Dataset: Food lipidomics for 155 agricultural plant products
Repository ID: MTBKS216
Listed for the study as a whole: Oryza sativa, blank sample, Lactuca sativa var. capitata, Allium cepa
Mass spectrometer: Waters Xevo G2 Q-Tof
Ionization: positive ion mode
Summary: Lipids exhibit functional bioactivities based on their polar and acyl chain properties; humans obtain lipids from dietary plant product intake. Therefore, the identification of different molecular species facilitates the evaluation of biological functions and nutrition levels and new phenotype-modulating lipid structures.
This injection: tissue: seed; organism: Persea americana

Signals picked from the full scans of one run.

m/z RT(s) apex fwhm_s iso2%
144.982 2 6.9e2 1 -
146.981 2 4.1e2 1 -
188.959 2 5.6e2 2 -
170.132 3 6.8e2 1 -
190.961 4 8.7e2 6 -
199.168 5 4.7e2 2 -
190.955 6 6.9e2 2 -
147.933 7 8.8e2 7 -
129.106 7 5.2e2 2 -
144.982 7 1.1e3 3 -
170.128 8 5.8e2 6 -
182.986 8 4.2e2 7 -
188.955 8 7.9e2 1 -
149.934 9 8.3e2 3 -
153.131 10 4.2e2 3 -
147.929 11 9.1e2 7 -
170.130 11 6.3e2 5 -
237.113 11 4.3e2 1 -
188.961 12 7.0e2 2 -
155.975 12 5.2e2 1 -
216.028 12 5.1e2 2 -
190.958 12 9.3e2 3 -
197.003 12 8.1e2 5 -
146.981 12 4.8e2 6 -
1153.264 14 1.8e3 6 74
188.958 14 8.2e2 6 -
1443.363 14 7.1e2 6 -
1157.281 14 5.3e2 5 -
141.055 15 1.4e3 7 -
563.156 15 6.5e2 8 -
129.054 15 4.6e2 8 -
1444.323 15 4.5e2 5 -
170.083 17 1.7e3 7 -
217.071 17 1.6e3 6 -
163.061 17 1.4e3 5 -
360.143 17 1.4e3 7 -
301.127 17 1.2e3 8 -
211.095 17 9.5e2 6 -
209.080 17 8.4e2 6 -
194.117 17 7.0e2 6 -
149.027 17 5.2e2 7 -
133.051 17 4.4e2 9 -
309.110 17 4.2e2 8 -
167.110 17 3.9e2 10 -
425.194 17 3.9e2 8 -
283.085 17 3.7e2 7 -
336.109 19 1.3e3 6 -
121.068 19 1.1e3 8 -
223.128 19 5.7e2 7 -
209.150 19 5.6e2 8 -
155.105 19 4.7e2 8 -
109.101 19 4.6e2 5 -
466.261 20 1.3e3 5 -
171.139 20 1.0e3 6 -
169.090 20 4.3e2 8 -
506.240 20 4.2e2 3 -
207.139 20 4.1e2 7 -
151.113 20 3.3e2 4 -
317.242 21 7.6e2 3 -
365.236 21 7.5e2 6 -
225.150 21 4.6e2 9 -
121.104 21 4.3e2 1 -
269.138 21 3.7e2 2 -
265.148 21 3.3e2 6 -
149.133 21 6.2e2 3 -
207.160 21 4.7e2 8 -
418.204 21 3.4e2 4 -
235.168 22 9.5e2 6 -
181.120 22 5.4e2 2 -
167.140 22 4.8e2 4 -
409.089 22 4.6e2 8 -
304.261 22 3.7e2 3 -
341.230 22 3.5e2 2 -
203.182 22 6.2e2 3 -
167.143 22 4.0e2 2 -
255.197 22 3.8e2 4 -
175.148 22 3.3e2 4 -
267.231 22 1.1e3 2 -
233.154 22 9.2e2 5 -
393.264 22 6.0e2 2 -
323.222 22 5.8e2 5 -
289.209 22 4.7e2 3 -
336.106 22 3.6e2 2 -
480.280 22 7.2e2 6 -
209.156 22 5.6e2 3 -
226.180 22 5.5e2 2 -
311.144 22 3.3e2 2 -
193.125 23 1.1e3 7 -
221.188 23 6.1e2 2 -
237.184 23 5.6e2 2 -
180.106 23 4.8e2 2 -
190.087 23 3.9e2 4 -
453.274 23 3.8e2 4 -
130.067 23 3.3e2 4 -
163.135 23 6.6e2 5 -
190.954 23 6.0e2 10 -
451.268 23 4.0e2 2 -
211.137 23 3.7e2 2 -
281.214 23 3.6e2 2 -
321.260 23 5.0e2 3 -
